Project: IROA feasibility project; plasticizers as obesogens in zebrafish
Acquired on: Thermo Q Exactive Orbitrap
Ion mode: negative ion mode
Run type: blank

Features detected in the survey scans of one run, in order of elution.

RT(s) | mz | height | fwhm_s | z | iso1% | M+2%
97 | 117.114 | 1.7e4 | 1 | - | - | -
97 | 116.850 | 1.0e4 | 3 | - | - | -
97 | 446.900 | 1.8e4 | 3 | - | - | -
98 | 103.999 | 1.6e4 | 2 | - | - | -
98 | 215.995 | 1.4e4 | 3 | - | - | -
98 | 116.950 | 1.2e4 | 2 | - | - | -
98 | 100.988 | 6.8e4 | 8 | - | - | -
98 | 254.884 | 1.3e4 | 2 | - | - | -
98 | 154.974 | 1.3e4 | 3 | - | - | -
99 | 212.966 | 1.3e4 | 1 | - | - | -
100 | 88.899 | 6.9e4 | 3 | - | - | -
100 | 138.031 | 1.2e4 | 5 | - | - | -
100 | 91.995 | 1.0e4 | 3 | - | - | -
100 | 128.959 | 1.8e4 | 1 | - | - | -
101 | 112.989 | 2.2e4 | 1 | - | - | -
101 | 310.917 | 1.4e4 | 7 | - | - | -
101 | 352.931 | 1.8e4 | 5 | - | - | -
101 | 260.970 | 1.2e4 | 2 | - | - | -
101 | 259.876 | 4.0e4 | 9 | - | - | -
102 | 227.900 | 1.3e4 | 2 | - | - | -
102 | 89.076 | 8.1e4 | 2 | - | - | -
102 | 88.901 | 8.1e4 | 2 | - | - | -
102 | 308.914 | 2.0e4 | 2 | - | - | -
102 | 129.976 | 1.4e4 | 2 | - | - | -
103 | 316.947 | 1.7e4 | 1 | - | - | -
103 | 220.948 | 1.1e4 | 3 | - | - | -
103 | 231.978 | 1.8e4 | 4 | - | - | -
103 | 334.877 | 1.4e4 | 5 | - | - | -
103 | 138.031 | 1.2e4 | 2 | - | - | -
104 | 116.949 | 1.4e4 | 6 | - | - | -
104 | 100.988 | 6.9e4 | 7 | - | - | -
104 | 117.114 | 1.3e4 | 2 | - | - | -
105 | 229.963 | 1.8e4 | 3 | - | - | -
105 | 115.015 | 2.6e4 | 8 | - | - | -
105 | 148.943 | 1.7e4 | 2 | - | - | -
106 | 524.864 | 1.5e4 | 2 | - | - | -
106 | 222.936 | 2.8e4 | 6 | - | - | -
106 | 160.918 | 1.9e4 | 3 | - | - | -
106 | 144.945 | 1.8e4 | 3 | - | - | -
106 | 546.846 | 1.0e4 | 3 | - | - | -
